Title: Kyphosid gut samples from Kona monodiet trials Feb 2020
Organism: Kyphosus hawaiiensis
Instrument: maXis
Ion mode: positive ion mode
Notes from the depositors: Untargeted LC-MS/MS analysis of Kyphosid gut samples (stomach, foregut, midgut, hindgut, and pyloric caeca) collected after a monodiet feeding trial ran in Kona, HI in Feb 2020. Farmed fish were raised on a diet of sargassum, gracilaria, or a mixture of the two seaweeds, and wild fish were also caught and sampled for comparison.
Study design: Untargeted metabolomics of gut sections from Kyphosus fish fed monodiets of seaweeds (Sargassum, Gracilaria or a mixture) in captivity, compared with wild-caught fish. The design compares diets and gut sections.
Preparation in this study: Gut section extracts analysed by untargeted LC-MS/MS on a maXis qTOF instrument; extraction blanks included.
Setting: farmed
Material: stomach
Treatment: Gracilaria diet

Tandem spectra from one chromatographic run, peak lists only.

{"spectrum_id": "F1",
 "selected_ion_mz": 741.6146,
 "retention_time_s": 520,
 "ms2": [[116.0712,0.09],[117.0766,0.02],[135.1145,0.02],[184.0729,0.04],[265.2542,0.02],[378.3006,0.04],[380.3153,0.47],[381.3209,0.12],[382.3149,0.02],[398.3312,0.02],[439.3897,0.08],[440.3904,0.03],[738.4485,0.02],[739.4670,0.02],[741.6164,1.00]]}

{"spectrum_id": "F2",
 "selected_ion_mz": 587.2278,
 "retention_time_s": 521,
 "ms2": [[184.8885,0.12],[242.8511,0.07],[483.2177,0.16],[484.2286,0.13],[485.2371,0.07],[486.2463,0.08],[511.2098,0.19],[512.2147,0.09],[513.2267,0.12],[527.2108,0.17],[529.2204,0.10],[543.2404,0.13],[544.2435,0.14],[545.2543,0.14],[587.2283,1.00]]}

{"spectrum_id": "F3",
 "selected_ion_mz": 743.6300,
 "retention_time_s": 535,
 "ms2": [[116.0717,0.06],[184.0725,0.08],[265.2562,0.03],[378.2964,0.03],[380.3163,0.53],[381.3201,0.09],[382.3256,0.02],[439.3894,0.09],[440.3949,0.03],[741.6121,0.28],[743.6291,1.00]]}

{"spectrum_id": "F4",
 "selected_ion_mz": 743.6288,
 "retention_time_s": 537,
 "ms2": [[116.0710,0.08],[117.0749,0.01],[184.0731,0.05],[265.2537,0.03],[334.3109,0.01],[336.3297,0.02],[380.3171,0.43],[381.3195,0.13],[382.3166,0.02],[398.3300,0.02],[439.3895,0.09],[440.3957,0.03],[441.3975,0.01],[740.4567,0.01],[741.6133,0.10],[743.6292,1.00]]}

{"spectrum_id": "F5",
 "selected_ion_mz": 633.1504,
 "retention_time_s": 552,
 "ms2": [[127.0400,0.04],[145.0497,0.08],[184.8878,0.04],[225.0387,0.04],[301.0668,0.04],[356.0732,0.08],[357.0671,0.06],[373.0899,0.04],[633.1509,1.00]]}

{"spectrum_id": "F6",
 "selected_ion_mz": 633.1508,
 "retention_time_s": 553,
 "ms2": [[145.0503,0.07],[163.0591,0.04],[358.0683,0.03],[633.1492,1.00]]}

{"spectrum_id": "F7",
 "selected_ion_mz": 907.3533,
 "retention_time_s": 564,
 "ms2": [[284.8170,0.03],[347.0947,0.03],[907.3489,1.00]]}

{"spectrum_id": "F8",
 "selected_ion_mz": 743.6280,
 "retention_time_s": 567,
 "ms2": [[121.1001,0.05],[184.0724,0.33],[265.2525,0.05],[313.2680,0.05],[380.3157,0.22],[381.3211,0.12],[439.3847,0.10],[741.6116,0.10],[743.6298,1.00]]}

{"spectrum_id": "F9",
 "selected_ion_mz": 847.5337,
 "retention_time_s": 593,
 "ms2": [[91.0388,0.01],[145.1015,0.01],[147.1183,0.01],[184.0715,0.03],[282.2802,0.01],[327.2303,0.01],[543.2924,0.15],[544.2962,0.05],[545.3085,0.09],[546.3156,0.03],[547.3199,0.01],[666.6398,0.02],[667.6389,0.01],[684.6552,0.01],[847.5336,1.00]]}

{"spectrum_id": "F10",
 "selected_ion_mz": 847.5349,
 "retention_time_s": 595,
 "ms2": [[145.0482,0.02],[184.0741,0.11],[264.2702,0.03],[282.2798,0.04],[361.2828,0.02],[543.2938,0.13],[544.2947,0.06],[545.3098,0.10],[546.3155,0.02],[648.6321,0.02],[665.4575,0.03],[666.6377,0.10],[667.6449,0.03],[678.6008,0.02],[684.6498,0.06],[685.6487,0.02],[847.5328,1.00]]}

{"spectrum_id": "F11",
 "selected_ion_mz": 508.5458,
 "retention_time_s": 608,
 "ms2": [[256.2629,0.08],[508.5449,1.00]]}

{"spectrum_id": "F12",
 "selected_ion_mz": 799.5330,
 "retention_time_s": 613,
 "ms2": [[184.0735,0.32],[185.0757,0.04],[190.9008,0.02],[311.2572,0.02],[495.2911,0.12],[496.3005,0.02],[497.3051,0.03],[543.2949,0.03],[544.2984,0.03],[545.3084,0.02],[796.6239,0.02],[797.5173,0.14],[797.6186,0.02],[799.5330,1.00]]}

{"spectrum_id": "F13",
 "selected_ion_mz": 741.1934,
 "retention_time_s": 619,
 "ms2": [[91.0582,0.06],[147.0650,0.15],[149.0441,0.27],[167.0554,0.25],[221.0858,0.07],[225.0426,0.18],[239.0932,0.28],[240.0991,0.10],[281.0495,0.25],[282.0535,0.06],[285.0112,0.11],[299.0609,1.00],[300.0613,0.34],[301.0591,0.08],[311.2570,0.20],[312.2602,0.09],[341.0174,0.12],[344.9777,0.09],[355.0685,0.18],[359.0277,0.45],[360.0258,0.19],[361.0284,0.10],[415.0359,0.25],[416.0399,0.10],[417.0322,0.05],[429.0863,0.10],[503.1043,0.05],[562.4982,0.05]]}

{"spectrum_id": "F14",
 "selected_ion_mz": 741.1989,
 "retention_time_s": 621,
 "ms2": [[147.0654,0.09],[149.0436,0.25],[167.0553,0.26],[221.0841,0.17],[225.0443,0.16],[239.0956,0.22],[281.0510,0.28],[282.0514,0.09],[285.0076,0.09],[299.0615,1.00],[300.0606,0.22],[301.0625,0.09],[311.2571,0.06],[326.9641,0.07],[341.0165,0.13],[342.0181,0.08],[343.0052,0.05],[344.9772,0.17],[355.0704,0.14],[356.0706,0.10],[359.0287,0.41],[360.0254,0.14],[361.0238,0.09],[415.0374,0.17],[416.0380,0.09],[417.0274,0.06],[429.0949,0.07],[503.1034,0.06]]}

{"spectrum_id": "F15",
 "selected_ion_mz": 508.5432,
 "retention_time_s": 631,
 "ms2": [[252.2645,0.10],[256.2638,0.11],[264.2688,0.54],[265.2741,0.09],[508.5453,1.00]]}

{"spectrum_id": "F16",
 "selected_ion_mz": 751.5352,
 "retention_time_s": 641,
 "ms2": [[123.0417,0.03],[237.2192,0.03],[253.1054,0.03],[311.2656,0.04],[313.2726,0.03],[495.2954,0.15],[496.2951,0.04],[497.3097,0.12],[498.3123,0.03],[709.3847,0.11],[710.3849,0.07],[711.3740,0.07],[712.3890,0.04],[749.5244,0.11],[751.5327,1.00]]}

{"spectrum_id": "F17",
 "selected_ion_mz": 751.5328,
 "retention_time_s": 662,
 "ms2": [[123.1172,0.01],[311.2554,0.03],[313.2653,0.01],[473.3107,0.02],[495.2911,0.11],[496.2972,0.04],[497.3088,0.10],[498.3139,0.02],[587.2289,0.02],[749.5190,0.05],[751.5338,1.00]]}

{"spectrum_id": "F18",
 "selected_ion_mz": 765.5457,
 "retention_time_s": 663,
 "ms2": [[333.1152,0.02],[497.3102,0.11],[498.3195,0.05],[509.3085,0.13],[510.3200,0.02],[763.5300,0.07],[765.5500,1.00]]}

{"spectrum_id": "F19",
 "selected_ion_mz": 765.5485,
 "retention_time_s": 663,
 "ms2": [[325.2731,0.05],[339.2891,0.03],[497.3069,0.09],[498.3109,0.03],[509.3084,0.11],[510.3145,0.03],[763.5248,0.05],[765.5488,1.00]]}

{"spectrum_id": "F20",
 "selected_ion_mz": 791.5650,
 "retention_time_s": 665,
 "ms2": [[190.9032,0.06],[311.2609,0.03],[339.2938,0.02],[347.0968,0.05],[509.3001,0.06],[523.3240,0.11],[524.3234,0.03],[791.5643,1.00]]}

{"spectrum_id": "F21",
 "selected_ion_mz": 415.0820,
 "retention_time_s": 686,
 "ms2": [[80.9488,0.04],[347.0944,1.00],[348.1011,0.17],[349.1026,0.05],[413.2884,0.11]]}

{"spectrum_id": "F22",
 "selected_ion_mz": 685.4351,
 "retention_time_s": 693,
 "ms2": [[347.0941,0.03],[685.4343,1.00]]}

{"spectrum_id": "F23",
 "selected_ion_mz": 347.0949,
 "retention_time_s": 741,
 "ms2": [[329.0883,0.03],[347.0946,1.00]]}

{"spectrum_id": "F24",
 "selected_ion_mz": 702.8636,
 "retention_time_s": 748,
 "ms2": [[90.9772,0.06],[158.9643,0.24],[226.9508,1.00],[227.9545,0.04],[228.9561,0.02],[294.9398,0.05],[362.9259,0.14],[430.9144,0.06]]}

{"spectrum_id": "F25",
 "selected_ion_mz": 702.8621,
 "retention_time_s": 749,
 "ms2": [[90.9773,0.10],[158.9641,0.27],[226.9512,1.00],[227.9531,0.03],[294.9379,0.02],[362.9267,0.11],[430.9143,0.03]]}
